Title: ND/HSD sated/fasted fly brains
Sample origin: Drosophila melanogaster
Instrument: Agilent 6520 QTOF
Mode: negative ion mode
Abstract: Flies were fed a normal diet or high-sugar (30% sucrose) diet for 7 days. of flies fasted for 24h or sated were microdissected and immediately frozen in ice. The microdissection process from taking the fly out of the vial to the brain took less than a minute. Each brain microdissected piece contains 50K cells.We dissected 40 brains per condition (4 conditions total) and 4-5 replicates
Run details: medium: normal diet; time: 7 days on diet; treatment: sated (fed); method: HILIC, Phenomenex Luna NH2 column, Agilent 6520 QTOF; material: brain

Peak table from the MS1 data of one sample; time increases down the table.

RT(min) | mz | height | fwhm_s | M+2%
20.08 | 452.811 | 3.2e3 | 59 | -
20.08 | 237.903 | 1.4e3 | 50 | -
20.10 | 576.764 | 1.7e3 | 31 | -
20.10 | 360.876 | 1.3e3 | 10 | -
20.10 | 516.777 | 1.1e3 | 28 | -
20.10 | 1030.014 | 8.9e2 | 6 | -
20.13 | 298.869 | 1.7e3 | 41 | -
20.13 | 670.739 | 1.2e3 | 33 | -
20.15 | 572.762 | 2.4e3 | 67 | -
20.15 | 654.747 | 9.9e2 | 16 | -
20.16 | 435.815 | 1.1e3 | 28 | -
20.18 | 156.938 | 3.4e3 | 72 | -
20.18 | 238.901 | 1.3e3 | 34 | -
20.20 | 472.818 | 2.1e3 | 78 | -
20.20 | 335.881 | 1.3e3 | 47 | -
20.20 | 138.929 | 9.0e2 | 36 | -
20.20 | 438.830 | 8.7e2 | 8 | -
20.21 | 256.902 | 1.8e3 | 8 | -
20.21 | 1000.925 | 9.8e2 | 68 | -
20.23 | 332.882 | 1.9e3 | 55 | -
20.23 | 492.793 | 1.5e3 | 61 | -
20.23 | 155.949 | 8.7e2 | 9 | -
20.23 | 418.845 | 8.3e2 | 9 | -
20.25 | 214.934 | 1.8e3 | 26 | -
20.25 | 488.789 | 1.0e3 | 10 | -
20.25 | 586.768 | 1.0e3 | 66 | -
20.25 | 516.778 | 9.9e2 | 15 | -
20.26 | 470.821 | 1.5e3 | 46 | -
20.26 | 996.012 | 9.5e2 | 61 | -
20.28 | 214.892 | 2.5e3 | 70 | -
20.28 | 350.838 | 8.2e2 | 5 | -
20.30 | 456.836 | 1.7e3 | 10 | -
20.30 | 360.876 | 8.4e2 | 17 | -
20.31 | 684.746 | 8.1e2 | 58 | -
20.33 | 512.799 | 2.1e3 | 7 | -
20.35 | 435.811 | 1.4e3 | 7 | -
20.35 | 956.975 | 1.2e3 | 26 | -
20.35 | 280.907 | 9.9e2 | 25 | -
20.35 | 278.864 | 8.5e2 | 19 | -
20.35 | 335.878 | 8.4e2 | 14 | -
20.36 | 564.798 | 1.1e3 | 12 | -
20.36 | 670.732 | 8.2e2 | 17 | -
20.38 | 466.811 | 1.5e3 | 37 | -
20.40 | 214.938 | 1.7e3 | 7 | -
20.41 | 376.841 | 2.4e3 | 64 | -
20.41 | 416.851 | 1.8e3 | 11 | -
20.41 | 616.753 | 9.7e2 | 47 | -
20.43 | 514.782 | 2.7e3 | 49 | -
20.43 | 358.876 | 1.3e3 | 20 | -
20.43 | 594.752 | 1.0e3 | 18 | -
20.43 | 456.831 | 9.9e2 | 7 | -
20.45 | 218.913 | 8.1e2 | 6 | -
20.48 | 574.759 | 1.9e3 | 40 | -
20.48 | 652.733 | 1.1e3 | 16 | -
20.50 | 512.790 | 2.5e3 | 18 | -
20.50 | 315.880 | 1.7e3 | 28 | -
20.50 | 297.871 | 1.0e3 | 14 | -
20.51 | 354.853 | 2.4e3 | 34 | -
20.51 | 396.850 | 1.5e3 | 82 | -
20.51 | 368.835 | 1.3e3 | 52 | -
20.51 | 134.927 | 9.8e2 | 30 | -
20.55 | 488.797 | 1.1e3 | 19 | -
20.56 | 256.899 | 2.5e3 | 17 | -
20.56 | 556.791 | 1.3e3 | 18 | -
20.56 | 418.852 | 1.1e3 | 15 | -
20.56 | 295.879 | 1.1e3 | 12 | -
20.56 | 477.822 | 8.6e2 | 5 | -
20.58 | 272.869 | 3.4e3 | 31 | -
20.58 | 494.788 | 2.2e3 | 32 | -
20.58 | 468.845 | 2.0e3 | 15 | -
20.58 | 337.895 | 8.3e2 | 12 | -
20.60 | 452.821 | 2.4e3 | 6 | -
20.60 | 276.893 | 1.8e3 | 81 | -
20.60 | 435.814 | 1.6e3 | 17 | -
20.60 | 510.796 | 1.0e3 | 11 | -
20.60 | 590.763 | 1.0e3 | 9 | -
20.60 | 340.875 | 1.0e3 | 52 | -
20.60 | 400.848 | 8.4e2 | 34 | -
20.60 | 475.836 | 8.3e2 | 12 | -
20.61 | 392.857 | 3.6e3 | 36 | -
20.61 | 338.887 | 3.2e3 | 20 | -
20.61 | 432.821 | 2.7e3 | 18 | -
20.61 | 214.935 | 2.1e3 | 15 | -
20.61 | 118.950 | 1.4e3 | 8 | -
20.61 | 470.832 | 1.3e3 | 6 | -
20.61 | 331.900 | 1.2e3 | 8 | -
20.61 | 310.896 | 9.8e2 | 7 | -
20.63 | 336.891 | 3.5e3 | 7 | -
20.63 | 235.913 | 2.7e3 | 22 | -
20.63 | 476.820 | 2.7e3 | 76 | -
20.63 | 408.879 | 2.4e3 | 14 | -
20.63 | 398.852 | 2.3e3 | 18 | -
20.63 | 416.858 | 2.2e3 | 10 | -
20.63 | 1041.043 | 2.0e3 | 4 | -
20.63 | 478.820 | 1.7e3 | 24 | -
20.63 | 486.855 | 1.4e3 | 17 | -
20.63 | 880.022 | 1.4e3 | 241 | -
20.63 | 258.915 | 1.4e3 | 15 | -
20.63 | 253.924 | 1.2e3 | 32 | -
20.63 | 536.794 | 9.0e2 | 9 | -
